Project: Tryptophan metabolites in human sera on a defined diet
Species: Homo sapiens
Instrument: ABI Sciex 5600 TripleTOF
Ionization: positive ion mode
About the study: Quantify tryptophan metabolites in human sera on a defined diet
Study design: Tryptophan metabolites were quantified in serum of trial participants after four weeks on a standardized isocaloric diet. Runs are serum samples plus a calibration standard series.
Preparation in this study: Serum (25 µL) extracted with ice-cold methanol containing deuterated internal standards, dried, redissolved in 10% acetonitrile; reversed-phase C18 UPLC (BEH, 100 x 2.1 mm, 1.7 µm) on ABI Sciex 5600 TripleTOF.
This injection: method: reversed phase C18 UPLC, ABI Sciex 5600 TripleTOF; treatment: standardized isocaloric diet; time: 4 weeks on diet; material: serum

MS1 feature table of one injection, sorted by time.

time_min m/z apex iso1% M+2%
4.07 341.135 1.5e2 - -
4.07 170.135 1.4e2 - -
4.07 122.974 1.4e2 - -
4.07 104.079 1.1e2 - -
4.07 135.127 9.6e1 - -
4.07 99.955 8.8e1 - -
4.07 124.050 8.0e1 - -
4.07 115.098 7.7e1 - -
4.07 120.091 7.3e1 - -
4.10 81.075 3.6e2 - -
4.10 155.086 3.5e2 - -
4.10 79.060 2.7e2 - -
4.10 55.011 2.4e2 - -
4.10 109.074 2.1e2 - -
4.10 125.070 1.9e2 - -
4.10 138.067 1.2e2 - -
4.10 113.043 1.1e2 - -
4.10 157.100 7.5e1 - -
4.10 168.084 6.8e1 - -
4.10 172.112 6.1e1 - -
4.14 258.125 2.7e2 - -
4.14 197.101 2.6e2 - -
4.14 115.049 2.5e2 - -
4.14 241.279 2.3e2 - -
4.14 87.050 1.3e2 - -
4.14 172.150 1.3e2 - -
4.14 163.956 8.2e1 - -
4.14 219.086 8.1e1 - -
4.14 115.084 3.9e1 - -
4.18 171.164 1.4e2 - -
4.22 97.960 1.2e2 - -
4.22 112.084 1.0e2 - -
4.26 153.104 2.7e2 - -
4.26 131.129 4.0e1 - -
4.26 56.014 3.2e1 - -
4.30 305.190 4.8e2 - -
4.30 283.207 2.3e2 - -
4.30 179.124 1.0e2 - -
4.30 121.112 7.2e1 - -
4.30 136.123 4.8e1 - -
4.33 128.118 5.2e2 - -
4.33 111.089 2.3e2 - -
4.33 85.001 3.9e1 - -
4.37 335.161 2.8e2 35 -
4.37 190.952 2.6e2 - -
4.37 212.995 2.2e2 - -
4.37 116.985 2.0e2 - -
4.37 383.338 1.9e2 - -
4.37 200.147 1.9e2 - -
4.37 132.077 1.8e2 - -
4.37 255.259 1.8e2 - -
4.37 262.883 1.4e2 - -
4.37 178.140 1.3e2 - -
4.37 270.308 1.3e2 - -
4.37 239.263 9.4e1 - -
4.37 129.982 8.8e1 - -
4.37 241.908 8.6e1 - -
4.37 143.095 7.9e1 - -
4.37 111.125 7.0e1 - -
4.37 221.113 6.5e1 - -
4.37 154.980 6.2e1 - -
4.37 135.057 5.1e1 - -
4.37 131.962 5.1e1 - -
4.37 141.079 4.3e1 - -
4.37 140.973 3.9e1 - -
4.41 107.057 1.5e2 - -
4.41 219.086 5.3e1 - -
4.41 75.950 2.9e1 - -
4.45 139.020 2.7e2 - -
4.45 355.146 1.6e2 - -
4.45 175.994 1.6e2 - -
4.45 135.958 1.6e2 - -
4.45 271.291 1.5e2 - -
4.45 141.082 1.3e2 - -
4.45 392.334 1.3e2 - -
4.45 210.136 1.2e2 - -
4.45 165.107 1.1e2 - -
4.45 192.968 1.1e2 - -
4.45 156.080 1.0e2 - -
4.45 169.114 9.9e1 - -
4.45 215.112 9.6e1 - -
4.45 155.015 9.5e1 - -
4.45 184.904 8.9e1 - -
4.45 130.019 7.4e1 - -
4.45 109.038 6.8e1 - -
4.45 227.963 6.6e1 - -
4.45 144.997 6.5e1 - -
4.45 139.050 6.4e1 - -
4.45 116.937 5.9e1 - -
4.49 216.146 7.2e1 - -
4.53 125.107 5.2e2 - -
4.53 143.119 2.5e2 - -
4.53 155.096 9.4e1 - -
4.53 171.096 8.3e1 - -
4.53 162.014 7.3e1 - -
4.53 215.994 5.3e1 - -
4.56 55.011 2.7e2 - -
4.56 327.116 1.5e2 - -
4.56 129.065 9.2e1 - -
4.56 140.000 8.9e1 - -
